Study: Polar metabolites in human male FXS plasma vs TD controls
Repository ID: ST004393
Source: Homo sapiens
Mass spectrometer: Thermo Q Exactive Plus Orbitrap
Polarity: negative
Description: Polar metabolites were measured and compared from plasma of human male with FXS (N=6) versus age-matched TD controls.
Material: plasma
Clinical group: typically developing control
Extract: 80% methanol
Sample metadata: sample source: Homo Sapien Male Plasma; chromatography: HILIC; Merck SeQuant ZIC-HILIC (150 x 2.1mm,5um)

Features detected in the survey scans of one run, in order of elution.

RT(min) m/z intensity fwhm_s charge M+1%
7.49 174.954 1.5e5 13 - -
7.49 156.042 1.3e5 9 - -
7.49 257.036 1.3e5 15 - -
7.49 315.905 1.2e5 10 - -
7.49 151.039 1.0e5 14 - -
7.49 145.097 9.7e4 7 - -
7.49 155.946 8.6e4 9 - -
7.49 207.067 7.3e4 9 - -
7.49 246.046 7.0e4 6 - -
7.49 348.876 6.5e4 9 - -
7.49 287.912 6.5e5 10 1 13
7.49 260.918 1.5e5 10 - -
7.49 285.061 1.4e5 11 - -
7.49 510.877 1.1e5 7 1 34
7.49 267.035 7.1e4 11 - -
7.51 189.087 7.7e5 10 - -
7.51 98.966 7.6e5 17 - -
7.51 310.902 6.6e5 8 1 22
7.51 284.049 5.4e5 9 - -
7.51 198.954 5.3e5 10 - -
7.51 246.057 5.1e5 14 - -
7.51 212.928 3.2e5 13 - -
7.51 145.061 2.2e5 13 - -
7.51 173.957 2.2e5 11 - -
7.51 196.064 2.2e5 13 - -
7.51 134.882 2.0e5 11 - -
7.51 148.863 1.7e5 11 - -
7.51 337.898 1.7e5 10 - -
7.51 78.958 1.6e5 7 - -
7.51 396.865 1.5e5 10 1 35
7.51 197.957 1.5e5 9 - -
7.51 286.048 7.8e4 11 - -
7.51 270.798 7.4e4 13 - -
7.51 262.784 7.1e4 14 - -
7.51 266.804 6.5e4 13 - -
7.51 108.901 6.4e4 6 - -
7.52 364.889 5.6e5 9 1 27
7.52 268.901 3.3e5 10 - -
7.52 370.869 2.7e5 9 1 30
7.52 262.104 1.7e5 10 - -
